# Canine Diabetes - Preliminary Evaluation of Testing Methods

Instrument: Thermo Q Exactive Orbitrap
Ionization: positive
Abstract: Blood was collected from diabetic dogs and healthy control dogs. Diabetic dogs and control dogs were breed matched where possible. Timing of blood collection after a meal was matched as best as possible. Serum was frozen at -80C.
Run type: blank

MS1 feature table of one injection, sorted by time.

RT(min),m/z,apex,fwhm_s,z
12.17,73.532,1.0e5,1,-
12.17,333.166,1.8e5,2,1
12.17,478.293,6.1e4,3,1
12.18,82.022,3.3e5,4,-
12.18,153.127,1.8e5,3,1
12.18,92.503,1.1e5,1,-
12.18,166.586,7.0e4,2,-
12.18,70.012,4.0e5,6,-
12.18,209.153,2.7e5,4,1
12.18,91.008,1.4e5,4,-
12.18,91.005,6.0e4,4,-
12.18,84.064,3.6e5,7,-
12.18,186.221,3.0e5,2,1
12.18,290.268,1.6e5,2,1
12.19,135.080,8.3e4,9,-
12.19,87.055,7.1e4,42,-
12.19,111.055,7.6e4,5,-
12.20,83.517,1.1e5,2,-
12.20,227.200,1.8e5,2,-
12.20,102.065,8.2e4,4,-
12.20,99.014,1.6e5,7,-
12.21,309.169,1.4e5,2,1
12.21,92.503,1.1e5,3,-
12.21,285.203,7.1e4,2,-
12.22,82.022,3.5e5,11,-
12.22,110.989,1.4e5,23,-
12.22,280.247,6.5e4,2,-
12.22,263.221,6.1e4,2,-
12.23,83.517,1.0e5,2,-
12.23,73.532,9.2e4,2,-
12.23,70.012,3.2e5,1,-
12.23,88.509,8.3e4,6,-
12.24,89.008,3.7e5,4,-
12.24,70.991,8.4e4,18,-
12.24,526.292,7.2e4,3,-
12.25,373.294,8.7e4,2,-
12.26,70.012,3.4e5,6,-
12.26,95.044,1.9e5,22,-
12.26,376.201,2.1e5,3,-
12.26,73.532,1.1e5,2,-
12.26,92.503,1.2e5,3,-
12.28,79.018,1.2e5,38,-
12.28,377.205,6.0e4,3,-
12.29,540.410,3.2e5,5,1
12.29,295.190,7.6e4,2,-
12.29,528.308,7.2e4,4,-
12.29,102.061,2.1e5,17,-
12.30,83.517,1.0e5,3,-
12.30,523.384,7.7e4,5,-
12.30,89.008,3.8e5,5,-
12.30,99.014,1.5e5,1,-
12.30,102.141,7.3e4,2,-
12.30,111.142,6.0e4,2,-
12.31,92.503,1.2e5,2,-
12.31,121.051,8.9e4,104,-
12.31,101.925,6.7e4,3,-
12.32,345.226,6.5e4,2,-
12.32,102.007,1.6e5,5,-
12.32,373.294,1.4e5,2,1
12.33,92.503,1.4e5,1,-
12.33,235.642,9.9e4,2,-
12.33,530.323,7.5e4,6,-
12.33,355.283,6.9e4,2,-
12.33,408.331,6.2e4,2,-
12.33,413.287,2.4e5,2,1
12.33,91.008,1.6e5,12,-
12.33,391.305,1.8e5,2,1
12.34,84.064,3.5e5,5,-
12.34,183.174,2.0e5,6,1
12.34,99.014,1.4e5,3,-
12.34,89.008,3.8e5,2,-
12.34,502.292,1.4e5,3,1
12.34,83.517,1.2e5,4,-
12.34,183.138,9.0e4,21,-
12.34,189.606,8.5e4,2,2
12.34,255.195,6.1e4,3,-
12.35,70.012,2.9e5,1,-
12.35,199.169,1.4e5,7,1
12.35,92.503,1.2e5,2,-
12.35,112.050,6.4e4,19,-
12.35,111.116,1.6e5,2,-
12.35,327.007,2.2e5,3,1
12.35,185.153,1.8e5,5,-
12.35,111.055,9.8e4,12,-
12.36,102.061,1.7e5,18,-
12.36,331.001,8.9e4,3,-
12.37,84.064,3.2e5,1,-
12.37,99.014,1.6e5,2,-
12.37,73.532,9.3e4,3,-
12.37,89.008,3.5e5,1,-
12.38,88.076,2.4e5,15,-
12.38,92.503,1.0e5,1,-
12.39,89.008,3.5e5,2,-
12.39,99.014,1.6e5,3,-
12.40,172.052,6.1e4,3,-
12.40,149.023,1.6e5,3,-
12.41,359.239,9.1e4,2,-
12.41,192.565,6.4e4,2,-
12.41,163.133,1.2e5,3,-
12.41,103.075,6.2e4,3,-
12.42,92.503,1.3e5,2,-
12.42,277.179,6.5e4,3,-
12.43,89.008,3.7e5,5,-
12.43,82.022,3.0e5,11,-
12.43,272.258,1.9e5,3,1
12.43,70.012,3.1e5,8,-
12.44,327.007,9.3e4,2,-
12.44,544.339,2.4e5,9,1
12.44,191.143,9.8e4,2,-
12.45,213.148,1.2e5,3,-
12.45,291.646,8.0e4,6,-
12.45,135.066,7.8e4,50,-
12.45,92.503,1.3e5,2,-
12.46,83.517,1.1e5,10,-
12.46,70.991,9.3e4,13,-
12.47,288.289,1.4e5,3,1
12.48,77.999,1.2e5,56,-
12.48,73.532,9.5e4,13,-
12.49,288.253,9.0e4,2,-
12.50,92.503,1.3e5,2,-
12.51,311.184,1.4e5,3,1
12.51,200.200,1.2e5,5,-
12.52,70.012,3.0e5,3,-
12.52,102.062,1.6e5,11,-
12.52,278.208,3.6e5,13,-
12.52,211.169,9.9e4,13,-
12.53,279.212,6.7e4,12,-
12.54,84.064,3.7e5,10,-
12.54,70.991,8.6e4,1,-
12.54,257.230,8.3e4,12,-
12.54,92.503,1.1e5,1,-
12.55,108.056,1.4e5,51,-
12.55,96.055,7.1e4,16,-
12.56,99.014,1.7e5,13,-
12.56,92.503,1.5e5,1,-
12.56,129.127,7.5e4,3,-
12.56,111.116,4.0e5,2,1
12.56,217.179,1.9e5,2,1
12.56,193.122,1.8e5,3,1
12.56,92.006,6.9e4,3,-
12.57,502.292,2.5e5,5,1
12.57,169.093,6.6e4,2,-
12.57,70.012,2.6e5,1,-
12.57,189.606,8.8e4,2,-
12.57,102.065,6.8e4,31,-
12.57,111.142,6.3e4,3,-
12.57,102.141,6.0e4,2,-
12.57,528.308,6.9e4,3,-
12.58,88.076,2.3e5,84,-
12.58,83.517,1.1e5,8,-
12.58,84.058,6.0e4,17,-
12.58,92.503,1.4e5,2,-
12.59,80.049,6.0e4,59,-
12.59,92.006,6.1e4,2,-
12.59,235.132,7.2e4,6,-
12.60,88.509,9.6e4,21,-
12.60,73.532,9.5e4,2,-
12.60,91.008,1.8e5,13,-
12.61,92.503,1.3e5,1,-
12.62,89.008,4.0e5,3,-
12.63,84.064,3.6e5,6,-
12.63,92.503,1.6e5,1,-
12.64,92.006,6.1e4,3,-
12.64,598.452,1.3e5,5,1
12.65,84.064,3.6e5,1,-
12.65,70.012,2.5e5,2,-
12.65,92.503,1.5e5,1,-
12.65,311.126,9.7e4,3,-
12.65,92.522,1.4e5,16,-
12.66,113.070,8.5e4,103,-
12.66,137.107,6.2e4,12,-
12.67,290.208,3.5e5,2,1
12.67,268.226,2.9e5,2,1
12.67,288.289,1.1e5,2,1
12.68,217.104,1.3e5,2,2
12.68,91.008,1.7e5,7,-
12.69,185.626,1.0e5,13,-
12.69,88.509,7.8e4,4,-
12.69,317.267,9.9e4,2,-
12.69,219.138,6.4e4,3,-
12.69,89.008,4.2e5,3,-
12.69,92.503,1.6e5,7,-
12.69,299.257,1.4e5,2,1
12.70,90.009,8.4e4,35,-
12.70,236.221,1.3e5,3,-
12.70,219.195,1.9e5,2,1
12.71,88.509,9.0e4,8,-
12.71,70.012,2.6e5,7,-
12.71,111.054,1.4e5,19,-
12.71,186.185,8.4e4,2,-
12.71,291.646,8.0e4,4,-
12.72,92.006,6.2e4,1,-
12.73,99.014,1.6e5,5,-
12.73,134.071,1.5e5,51,-
12.74,544.339,4.3e5,5,1
12.74,94.065,1.1e5,177,-
12.74,84.058,6.2e4,8,-
12.74,149.082,6.0e4,5,-
12.74,110.989,1.8e5,23,-
12.74,502.292,1.1e5,3,1
